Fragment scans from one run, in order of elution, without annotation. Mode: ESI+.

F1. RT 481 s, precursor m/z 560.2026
MZ:
105.082; 134.056; 135.083; 136.119; 151.102; 163.115; 165.011; 179.072; 180.130; 192.133; 197.079; 208.131; 209.160; 215.088; 218.106; 220.862; 234.108; 235.211; 236.128; 237.126; 254.138; 255.144; 278.131; 303.163; 305.171; 386.211; 388.242; 389.256; 448.261; 459.379; 498.354; 500.360; 501.375; 538.845; 544.565; 558.396
intensity:
0.28; 0.26; 0.59; 0.24; 0.26; 0.27; 0.23; 0.24; 0.46; 0.24; 0.71; 0.53; 0.26; 0.23; 0.23; 0.23; 0.24; 0.24; 0.69; 0.25; 0.32; 0.27; 0.23; 0.24; 0.47; 0.48; 1.00; 0.42; 0.44; 0.29; 0.24; 0.97; 0.43; 0.25; 0.26; 0.32

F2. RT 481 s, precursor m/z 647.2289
MZ:
121.013; 134.912; 137.005; 147.115; 154.124; 161.130; 190.155; 207.053; 213.075; 224.106; 233.134; 234.143; 235.048; 235.132; 238.148; 247.977; 280.146; 283.098; 291.077; 291.101; 291.130; 298.162; 303.825; 456.291; 474.265; 526.394; 534.294; 535.324; 538.396; 576.352; 586.410; 615.878; 616.619; 623.036; 644.447; 645.459
intensity:
0.43; 0.46; 0.49; 1.00; 0.55; 0.53; 0.80; 0.46; 0.46; 0.71; 0.42; 0.75; 0.83; 0.44; 0.51; 0.50; 0.46; 0.44; 0.44; 0.52; 0.63; 0.50; 0.52; 0.45; 0.50; 0.51; 0.50; 0.88; 0.44; 0.48; 0.53; 0.49; 0.44; 0.43; 0.62; 0.56

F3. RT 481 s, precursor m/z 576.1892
MZ:
122.095; 123.102; 129.997; 140.947; 191.141; 201.091; 240.950; 265.148; 289.158; 299.018; 313.038; 317.207; 333.043; 333.185; 341.049; 371.152; 378.233; 388.968; 390.088; 409.158; 473.351; 489.368; 503.184; 519.201; 520.042; 520.211; 521.211; 522.203; 535.240; 537.230; 541.354; 563.888; 573.436; 574.435; 574.587
intensity:
1.00; 0.51; 0.56; 0.74; 0.58; 0.48; 0.56; 0.63; 0.51; 0.51; 0.44; 0.62; 0.46; 0.65; 0.53; 0.57; 0.44; 0.48; 0.47; 0.62; 0.44; 0.54; 0.69; 0.79; 0.52; 0.68; 0.78; 0.58; 0.91; 0.84; 0.49; 0.61; 0.58; 0.95; 0.85

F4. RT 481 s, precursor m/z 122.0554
MZ:
105.863; 106.065; 107.070; 108.077
intensity:
0.30; 1.00; 0.89; 0.49

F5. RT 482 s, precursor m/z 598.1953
MZ:
102.142; 122.097; 127.034; 132.987; 163.008; 177.110; 179.005; 182.948; 196.963; 210.198; 225.103; 226.964; 295.084; 311.305; 315.133; 379.225; 386.198; 413.249; 463.350; 475.389; 490.478; 522.291; 525.297; 527.301; 537.401; 538.392; 541.704; 552.359; 554.391; 584.648; 591.536; 596.260; 596.456
intensity:
0.95; 0.88; 0.58; 0.63; 0.72; 0.63; 0.58; 0.57; 0.63; 0.60; 0.58; 0.72; 0.52; 0.68; 0.52; 0.73; 0.57; 0.70; 0.70; 0.62; 0.63; 1.00; 0.58; 0.57; 0.82; 0.68; 0.52; 0.72; 0.65; 0.63; 0.52; 0.55; 0.68

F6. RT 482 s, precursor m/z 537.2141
MZ:
128.960; 144.021; 155.069; 157.845; 161.110; 163.109; 199.109; 209.117; 226.817; 236.131; 258.962; 283.722; 296.919; 309.313; 323.266; 355.425; 369.158; 369.206; 370.216; 372.161; 372.319; 381.285; 395.468; 401.419; 454.418; 493.997; 494.081; 494.258; 497.281; 503.188; 513.608; 531.813; 534.285; 535.388
intensity:
0.51; 0.65; 0.36; 0.42; 0.43; 0.46; 0.47; 0.42; 0.44; 0.88; 0.49; 0.35; 0.50; 0.36; 0.38; 0.39; 0.40; 1.00; 0.42; 0.38; 0.39; 0.49; 0.67; 0.49; 0.44; 0.35; 0.35; 0.40; 0.42; 0.42; 0.59; 0.47; 0.58; 0.66

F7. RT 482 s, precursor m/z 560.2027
MZ:
121.059; 153.056; 155.072; 161.095; 162.126; 163.114; 184.889; 191.128; 197.073; 205.167; 218.114; 229.056; 234.114; 236.128; 239.091; 254.145; 277.113; 279.137; 283.259; 301.121; 303.150; 339.107; 351.821; 371.152; 378.225; 388.242; 389.240; 392.288; 398.037; 448.265; 472.706; 473.356; 499.333; 500.370; 501.367; 558.379
intensity:
0.25; 0.35; 0.28; 0.27; 0.27; 0.27; 0.30; 0.25; 0.41; 0.25; 0.27; 0.27; 0.27; 1.00; 0.25; 0.36; 0.24; 0.24; 0.26; 0.28; 0.45; 0.25; 0.25; 0.26; 0.24; 0.46; 0.25; 0.31; 0.26; 0.96; 0.29; 0.25; 0.28; 0.81; 0.37; 0.25

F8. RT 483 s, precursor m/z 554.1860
MZ:
129.982; 133.083; 133.099; 160.036; 171.066; 177.108; 199.109; 200.862; 211.096; 234.105; 246.731; 271.102; 271.135; 279.161; 291.884; 299.356; 313.179; 356.146; 378.210; 391.275; 392.277; 413.273; 421.012; 482.423; 494.789; 502.540; 511.359; 516.928; 545.983; 550.610; 551.337; 551.413; 551.640; 552.378; 552.415; 552.513
intensity:
0.44; 0.49; 0.45; 0.47; 0.42; 0.40; 0.41; 0.44; 0.39; 0.82; 0.35; 0.38; 0.42; 0.45; 0.54; 0.40; 0.35; 0.44; 0.37; 0.71; 0.44; 0.39; 0.45; 0.43; 0.48; 0.47; 0.35; 0.46; 0.42; 0.60; 0.56; 1.00; 0.81; 0.50; 0.39; 0.54

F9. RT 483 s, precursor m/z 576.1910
MZ:
118.974; 122.096; 123.115; 133.085; 135.005; 170.934; 177.114; 181.951; 224.121; 240.954; 241.043; 262.091; 269.123; 287.161; 302.858; 347.088; 357.150; 371.170; 393.235; 408.460; 409.144; 463.140; 471.327; 480.117; 499.249; 518.024; 519.216; 521.195; 525.192; 535.226; 535.344; 536.234; 537.224; 538.249; 573.434; 574.448
intensity:
0.40; 0.34; 0.46; 0.85; 0.36; 0.41; 0.31; 0.33; 0.38; 0.32; 0.41; 0.44; 0.41; 0.32; 0.33; 0.31; 0.31; 0.37; 0.30; 0.38; 0.48; 0.31; 0.42; 0.28; 0.31; 0.29; 0.30; 0.30; 0.37; 0.60; 0.36; 0.72; 0.55; 0.43; 1.00; 0.30

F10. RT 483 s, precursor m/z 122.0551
MZ:
106.065; 107.073; 120.082
intensity:
1.00; 0.25; 0.19

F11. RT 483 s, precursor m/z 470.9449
MZ:
100.029; 107.049; 116.052; 116.074; 119.055; 125.059; 128.145; 135.924; 138.128; 158.962; 161.813; 164.010; 171.058; 172.115; 173.116; 182.895; 184.887; 186.120; 212.159; 248.087; 252.963; 257.974; 268.015; 343.206; 362.224; 385.178; 394.329; 409.801; 411.256; 413.002; 451.301; 459.485; 467.812; 468.415; 469.325; 469.365
intensity:
0.19; 0.20; 0.58; 0.18; 0.18; 0.18; 0.20; 0.21; 0.15; 0.20; 0.13; 0.20; 0.14; 1.00; 0.17; 0.10; 0.33; 0.23; 0.21; 0.20; 0.18; 0.24; 0.16; 0.13; 0.33; 0.14; 0.23; 0.13; 0.16; 0.12; 0.20; 0.15; 0.22; 0.11; 0.14; 0.10

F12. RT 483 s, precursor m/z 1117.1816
MZ:
108.880; 116.053; 117.066; 128.053; 128.144; 129.147; 172.115; 173.116; 174.107; 188.151; 197.984; 226.949; 242.923; 286.030; 287.040; 288.027; 289.035; 371.164; 379.934; 381.799; 394.167; 397.263; 441.106; 471.103; 472.102; 472.728; 473.097; 474.100; 475.096; 476.105; 507.111; 624.875; 627.146; 647.814; 844.638; 1114.801
intensity:
0.04; 0.12; 0.04; 0.04; 0.06; 0.03; 0.46; 0.15; 0.06; 0.04; 0.04; 0.05; 0.04; 0.10; 0.06; 0.06; 0.04; 0.04; 0.04; 0.04; 0.04; 0.04; 0.03; 1.00; 0.28; 0.04; 0.47; 0.23; 0.12; 0.03; 0.03; 0.04; 0.04; 0.04; 0.04; 0.04

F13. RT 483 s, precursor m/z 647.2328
MZ:
106.061; 106.988; 133.074; 139.077; 147.117; 154.993; 159.900; 179.068; 183.061; 200.118; 234.891; 235.053; 275.062; 291.114; 302.134; 303.145; 305.847; 306.199; 323.180; 348.171; 365.187; 385.205; 391.289; 414.978; 455.955; 467.283; 479.285; 480.296; 499.311; 516.838; 535.312; 560.375; 561.362; 591.396; 640.243; 645.471
intensity:
0.40; 0.53; 0.45; 0.54; 0.90; 0.43; 0.46; 0.51; 0.40; 0.50; 0.48; 0.70; 0.51; 1.00; 0.71; 0.45; 0.45; 0.50; 0.55; 0.42; 0.51; 0.43; 0.48; 0.45; 0.50; 0.41; 0.45; 0.43; 0.43; 0.46; 0.61; 0.56; 0.50; 0.48; 0.50; 0.71

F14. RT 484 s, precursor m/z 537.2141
MZ:
137.094; 184.881; 187.119; 193.144; 195.953; 196.109; 200.104; 225.991; 227.021; 252.872; 254.241; 269.247; 277.225; 284.282; 287.155; 308.743; 310.340; 311.716; 318.776; 331.654; 357.304; 358.222; 363.795; 369.201; 384.214; 400.287; 427.362; 458.505; 495.283; 496.301; 516.227; 531.524; 534.368; 535.473; 535.592
intensity:
0.45; 0.50; 0.81; 0.60; 0.46; 0.63; 0.42; 0.55; 0.59; 0.65; 0.51; 0.50; 0.46; 0.56; 0.65; 0.42; 0.62; 0.54; 0.41; 0.47; 0.45; 0.74; 0.49; 1.00; 0.38; 0.62; 0.45; 0.45; 0.82; 0.74; 0.53; 0.40; 0.47; 0.38; 0.44

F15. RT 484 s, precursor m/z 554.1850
MZ:
116.072; 144.074; 173.076; 221.152; 275.161; 299.349; 307.231; 313.177; 386.182; 391.280; 392.272; 401.268; 419.226; 435.219; 438.451; 446.241; 458.198; 464.250; 484.261; 501.377; 512.877; 551.357; 551.632; 551.755; 552.376; 552.637
intensity:
0.36; 0.29; 0.37; 0.27; 0.27; 0.50; 0.29; 0.28; 0.28; 0.71; 0.44; 0.35; 0.27; 0.31; 0.29; 0.27; 0.26; 0.27; 0.27; 0.28; 0.37; 0.68; 1.00; 0.29; 0.32; 0.39

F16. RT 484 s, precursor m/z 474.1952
MZ:
116.055; 116.145; 125.057; 128.139; 135.007; 139.070; 152.982; 153.055; 158.935; 171.059; 172.114; 173.118; 174.107; 184.880; 184.973; 185.886; 214.811; 234.111; 235.043; 249.064; 250.097; 271.994; 305.127; 309.103; 362.232; 363.235; 365.196; 371.165; 404.175; 406.291; 417.260; 455.301; 471.098; 471.330; 471.373; 472.339
intensity:
0.71; 0.26; 0.21; 0.22; 0.17; 0.18; 0.18; 0.21; 0.31; 0.22; 1.00; 0.20; 0.23; 0.25; 0.18; 0.34; 0.18; 0.30; 0.22; 0.19; 0.18; 0.18; 0.50; 0.24; 0.28; 0.22; 0.33; 0.21; 0.22; 0.18; 0.16; 0.19; 0.22; 0.23; 0.21; 0.20

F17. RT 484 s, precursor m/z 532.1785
MZ:
107.970; 125.090; 133.028; 135.118; 139.080; 155.975; 158.970; 195.232; 226.955; 243.941; 263.120; 290.195; 291.172; 305.200; 309.201; 315.307; 319.224; 329.132; 334.778; 349.190; 372.188; 403.256; 406.331; 418.240; 463.175; 475.332; 475.367; 494.780; 495.302; 529.379
intensity:
0.56; 0.60; 0.52; 0.55; 0.57; 0.49; 0.61; 0.44; 0.61; 0.44; 0.57; 0.55; 0.49; 0.48; 0.54; 0.60; 0.56; 0.49; 0.51; 0.48; 0.57; 0.55; 0.50; 0.46; 0.60; 0.46; 0.67; 0.55; 1.00; 0.99

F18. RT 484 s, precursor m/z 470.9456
MZ:
116.050; 128.156; 129.988; 133.978; 147.114; 155.052; 155.111; 172.116; 173.119; 175.950; 184.884; 185.125; 204.091; 211.125; 237.089; 245.105; 249.068; 250.107; 256.799; 257.172; 259.924; 269.029; 274.257; 305.127; 360.195; 361.192; 362.234; 405.172; 417.256; 427.671; 455.314; 467.537; 467.799; 469.316
intensity:
1.00; 0.31; 0.38; 0.16; 0.20; 0.13; 0.12; 0.65; 0.22; 0.18; 0.22; 0.14; 0.16; 0.13; 0.16; 0.13; 0.34; 0.15; 0.12; 0.14; 0.18; 0.16; 0.15; 0.12; 0.11; 0.13; 0.43; 0.16; 0.12; 0.21; 0.12; 0.14; 0.18; 0.25

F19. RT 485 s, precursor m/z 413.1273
MZ:
97.093; 116.048; 121.072; 132.086; 144.985; 155.024; 156.015; 159.075; 162.908; 171.006; 171.136; 172.177; 173.071; 183.045; 189.014; 205.971; 214.122; 228.968; 244.003; 247.974; 248.965; 249.958; 262.165; 264.024; 267.005; 271.243; 273.269; 277.019; 283.265; 301.140; 302.142; 304.112; 312.292; 371.155; 372.168; 372.203
intensity:
0.23; 0.18; 0.22; 0.17; 0.12; 0.21; 0.10; 0.14; 0.12; 0.31; 0.13; 0.15; 0.15; 0.11; 1.00; 0.19; 0.18; 0.14; 0.17; 0.12; 0.15; 0.15; 0.17; 0.18; 0.15; 0.15; 0.24; 0.13; 0.10; 0.99; 0.15; 0.18; 0.14; 0.11; 0.13; 0.14

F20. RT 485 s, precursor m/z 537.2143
MZ:
107.966; 125.034; 129.992; 148.988; 149.056; 172.033; 179.020; 184.883; 202.156; 227.099; 228.971; 246.850; 326.825; 330.241; 334.253; 336.805; 340.758; 361.177; 363.227; 363.689; 372.226; 373.152; 411.167; 413.948; 421.089; 427.390; 479.336; 486.277; 495.298; 496.202; 496.306; 496.472; 497.307; 534.321; 534.841; 535.324
intensity:
0.06; 0.05; 0.06; 0.06; 0.06; 0.05; 0.08; 0.08; 0.06; 0.07; 0.05; 0.05; 0.05; 0.05; 0.05; 0.06; 0.06; 0.06; 0.06; 0.05; 0.07; 0.05; 0.06; 0.05; 0.06; 0.05; 0.06; 0.06; 1.00; 0.06; 0.74; 0.05; 0.17; 0.06; 0.07; 0.05

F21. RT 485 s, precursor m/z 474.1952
MZ:
116.051; 118.040; 120.158; 135.002; 172.114; 173.033; 173.124; 174.128; 184.894; 203.056; 208.070; 229.089; 231.777; 249.065; 250.075; 276.940; 289.212; 301.121; 301.131; 305.128; 306.130; 360.224; 361.190; 362.186; 362.224; 365.198; 371.155; 375.215; 391.318; 413.252; 417.262; 431.481; 438.301; 439.443; 471.334; 471.382
intensity:
0.47; 0.19; 0.21; 0.23; 0.83; 0.20; 0.23; 0.16; 0.19; 0.17; 0.20; 0.22; 0.20; 1.00; 0.18; 0.20; 0.21; 0.20; 0.19; 0.68; 0.21; 0.21; 0.84; 0.27; 0.20; 0.24; 0.22; 0.28; 0.18; 0.24; 0.41; 0.26; 0.24; 0.19; 0.47; 0.18

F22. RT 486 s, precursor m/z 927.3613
MZ:
158.962; 185.225; 189.021; 247.895; 263.986; 272.165; 301.150; 309.267; 318.310; 320.858; 370.194; 388.851; 398.954; 413.266; 448.383; 531.762; 535.381; 537.392; 538.394; 539.396; 540.388; 540.418; 576.185; 617.404; 757.491
intensity:
0.02; 0.02; 0.02; 0.02; 0.02; 0.03; 0.03; 0.02; 0.02; 0.02; 0.02; 0.02; 0.02; 0.08; 0.03; 0.02; 0.03; 1.00; 0.29; 0.11; 0.09; 0.03; 0.02; 0.02; 0.02

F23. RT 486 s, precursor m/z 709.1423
MZ:
184.885; 217.878; 229.206; 233.043; 243.944; 252.969; 269.067; 295.822; 299.025; 311.288; 314.134; 321.118; 371.166; 375.300; 400.112; 414.264; 421.077; 439.147; 443.236; 443.277; 446.371; 472.913; 532.354; 533.369; 555.684; 575.339; 613.237; 629.380; 631.424; 695.345; 696.347; 705.585; 706.129; 706.536; 707.485; 707.547
intensity:
0.98; 0.51; 0.44; 0.57; 0.51; 0.48; 0.58; 0.69; 0.43; 0.43; 0.46; 0.43; 1.00; 0.44; 0.46; 0.42; 0.43; 0.49; 0.53; 0.49; 0.56; 0.51; 0.49; 0.67; 0.53; 0.48; 0.48; 0.62; 0.56; 0.51; 0.43; 0.63; 0.52; 0.47; 0.80; 0.43

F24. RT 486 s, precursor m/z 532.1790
MZ:
105.039; 143.020; 144.078; 172.885; 194.166; 199.100; 202.909; 224.127; 235.990; 249.078; 264.154; 268.956; 305.127; 361.209; 362.213; 393.293; 397.219; 403.675; 413.867; 415.192; 417.251; 418.264; 425.384; 488.390; 493.214; 494.603; 495.301; 495.816; 496.285; 496.827; 510.805; 529.368; 529.413; 529.781; 530.381; 530.587
intensity:
0.09; 0.07; 0.09; 0.07; 0.06; 0.06; 0.07; 0.07; 0.06; 0.06; 0.07; 0.06; 0.09; 0.06; 0.05; 0.06; 0.06; 0.05; 0.08; 0.07; 0.06; 0.05; 0.05; 0.05; 0.06; 0.06; 1.00; 0.07; 0.07; 0.08; 0.06; 0.05; 0.08; 0.10; 0.05; 0.06

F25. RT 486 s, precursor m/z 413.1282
MZ:
98.987; 119.844; 119.997; 123.971; 134.065; 143.072; 149.098; 171.000; 172.010; 173.011; 188.971; 189.014; 190.018; 208.079; 217.268; 230.797; 258.799; 295.097; 297.279; 300.345; 301.031; 301.139; 302.139; 303.044; 303.186; 319.156; 372.165; 373.148; 392.351; 411.337
intensity:
0.14; 0.16; 0.17; 0.16; 0.12; 0.13; 0.16; 0.44; 0.17; 0.15; 0.10; 1.00; 0.15; 0.13; 0.21; 0.08; 0.07; 0.16; 0.11; 0.11; 0.04; 0.93; 0.24; 0.04; 0.17; 0.10; 0.05; 0.08; 0.15; 0.11

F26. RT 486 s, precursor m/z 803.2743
MZ:
171.004; 189.016; 301.140; 302.143; 413.265; 414.268; 415.272
intensity:
0.02; 0.06; 0.14; 0.02; 1.00; 0.20; 0.04

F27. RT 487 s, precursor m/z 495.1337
MZ:
108.086; 113.143; 150.975; 158.965; 160.802; 167.122; 171.011; 172.012; 172.117; 181.935; 184.886; 202.875; 211.021; 216.825; 225.936; 226.955; 244.803; 251.067; 262.081; 286.972; 287.829; 290.785; 297.736; 307.150; 363.208; 371.858; 378.306; 381.736; 425.943; 436.461; 438.672; 445.501; 460.687; 490.954; 493.331
intensity:
0.89; 0.72; 0.74; 0.89; 0.68; 0.85; 0.77; 0.83; 0.79; 0.74; 0.59; 0.60; 0.83; 0.79; 0.83; 0.74; 0.77; 0.74; 0.66; 0.64; 0.77; 0.62; 0.75; 0.72; 0.83; 0.68; 0.68; 0.91; 0.68; 0.59; 1.00; 0.68; 0.93; 0.70; 0.77

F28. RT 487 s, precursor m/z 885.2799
MZ:
107.966; 171.816; 172.109; 184.886; 201.921; 226.948; 241.028; 301.141; 302.144; 311.919; 333.101; 359.866; 412.993; 413.260; 414.272; 415.276; 421.180; 445.875; 446.885; 473.102; 474.092; 491.333; 494.253; 495.299; 496.298; 497.301; 497.720; 497.771; 499.448; 538.388; 557.328; 711.385; 719.910; 878.490; 882.653; 883.487
intensity:
0.03; 0.03; 0.03; 0.03; 0.03; 0.03; 0.03; 0.05; 0.03; 0.03; 0.03; 0.03; 0.03; 0.44; 0.12; 0.04; 0.03; 0.03; 0.03; 0.05; 0.04; 0.03; 0.05; 1.00; 0.31; 0.08; 0.04; 0.04; 0.03; 0.03; 0.03; 0.04; 0.03; 0.03; 0.03; 0.03

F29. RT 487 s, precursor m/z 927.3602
MZ:
112.897; 226.949; 227.102; 235.132; 239.181; 252.881; 262.146; 265.969; 277.107; 294.933; 295.162; 301.148; 316.941; 323.981; 329.244; 342.911; 369.207; 403.855; 413.262; 446.885; 465.713; 536.007; 536.629; 537.002; 537.392; 538.397; 538.867; 539.393; 540.383; 540.395; 565.746; 647.342; 751.102; 870.608; 925.280; 925.614
intensity:
0.05; 0.07; 0.03; 0.03; 0.05; 0.03; 0.04; 0.03; 0.03; 0.03; 0.03; 0.05; 0.03; 0.03; 0.04; 0.03; 0.04; 0.03; 0.14; 0.04; 0.03; 0.04; 0.03; 0.03; 1.00; 0.34; 0.05; 0.09; 0.08; 0.04; 0.04; 0.03; 0.03; 0.03; 0.05; 0.08

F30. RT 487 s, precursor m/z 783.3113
MZ:
107.041; 122.094; 123.097; 160.986; 171.009; 173.892; 189.011; 201.085; 253.064; 265.956; 270.090; 279.157; 283.912; 295.990; 301.125; 302.140; 340.027; 362.931; 378.376; 391.281; 392.286; 393.295; 394.293; 395.312; 413.264; 413.677; 414.271; 440.199; 573.336; 633.412; 678.445; 752.471; 779.500; 779.574; 780.045; 781.507
intensity:
0.16; 0.12; 0.14; 0.16; 0.13; 0.12; 0.13; 0.13; 0.14; 0.12; 0.11; 0.16; 0.14; 0.12; 0.14; 0.15; 0.13; 0.12; 0.13; 0.64; 0.36; 0.82; 0.24; 0.23; 1.00; 0.12; 0.46; 0.18; 0.12; 0.12; 0.12; 0.12; 0.14; 0.19; 0.12; 0.14

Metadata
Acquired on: maXis
Preparation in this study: Compounds diluted from 10 mM DMSO stock to 10 µM in methanol; Kinetex C18 column, 7 min water-acetonitrile gradient with 0.1% formic acid; maXis qTOF, positive ESI, data-dependent MS/MS.
Method: Bruker maXis qTOF, positive ESI, C18 reversed phase LC-MS/MS
Run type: standard
Material: natural product library compound MLS001140379
Data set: NIH Natural Products Library
